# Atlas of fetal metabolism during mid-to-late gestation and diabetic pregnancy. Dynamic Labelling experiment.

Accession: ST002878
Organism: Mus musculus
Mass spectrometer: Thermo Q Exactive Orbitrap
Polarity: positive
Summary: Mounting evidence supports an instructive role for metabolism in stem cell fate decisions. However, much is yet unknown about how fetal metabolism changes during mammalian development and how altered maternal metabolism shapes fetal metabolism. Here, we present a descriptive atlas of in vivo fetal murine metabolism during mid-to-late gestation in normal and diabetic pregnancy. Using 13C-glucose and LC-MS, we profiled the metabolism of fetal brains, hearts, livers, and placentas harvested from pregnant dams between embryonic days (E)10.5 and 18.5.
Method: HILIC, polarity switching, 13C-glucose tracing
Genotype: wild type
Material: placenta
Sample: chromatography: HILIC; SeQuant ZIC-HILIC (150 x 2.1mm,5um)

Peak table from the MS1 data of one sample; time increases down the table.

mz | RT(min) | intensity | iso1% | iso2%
148.0713 | 8.32 | 3.6e4 | - | -
270.1001 | 8.32 | 3.0e4 | - | -
248.1597 | 8.32 | 2.9e4 | - | -
450.1569 | 8.32 | 2.8e4 | - | -
134.0810 | 8.32 | 2.6e4 | - | -
328.1240 | 8.32 | 2.3e4 | - | -
283.1646 | 8.32 | 1.6e4 | - | -
198.0126 | 8.32 | 1.5e4 | - | -
560.0775 | 8.37 | 9.4e4 | - | -
297.0338 | 8.37 | 7.9e4 | - | -
263.0490 | 8.37 | 6.0e4 | - | -
533.0776 | 8.37 | 4.8e4 | - | -
172.0716 | 8.37 | 4.7e4 | - | -
245.0607 | 8.37 | 4.4e4 | - | -
214.0139 | 8.37 | 4.1e4 | - | -
527.0697 | 8.37 | 3.2e4 | - | -
428.1758 | 8.37 | 3.0e4 | - | -
338.0731 | 8.37 | 2.9e4 | - | -
176.0306 | 8.37 | 2.7e4 | - | -
320.0336 | 8.37 | 2.1e4 | - | -
173.0919 | 8.37 | 1.1e4 | - | -
562.0839 | 8.37 | 9.3e3 | - | -
119.0856 | 8.37 | 9.3e3 | - | -
298.0519 | 8.43 | 1.0e5 | - | -
175.0825 | 8.43 | 9.5e4 | - | -
335.0628 | 8.43 | 7.9e4 | 36 | 26
264.0388 | 8.43 | 7.0e4 | - | -
378.0700 | 8.43 | 6.6e4 | - | -
282.1177 | 8.43 | 6.1e4 | - | -
176.0662 | 8.43 | 4.1e4 | - | -
549.0796 | 8.43 | 3.8e4 | - | -
360.0599 | 8.43 | 3.7e4 | - | -
593.0866 | 8.43 | 3.6e4 | - | -
377.1447 | 8.43 | 3.3e4 | - | -
182.0574 | 8.43 | 2.8e4 | - | -
310.1125 | 8.43 | 2.5e4 | - | -
359.1172 | 8.43 | 2.5e4 | - | -
127.1059 | 8.43 | 2.4e4 | - | -
84.0449 | 8.43 | 2.3e4 | - | -
431.0713 | 8.43 | 2.1e4 | - | -
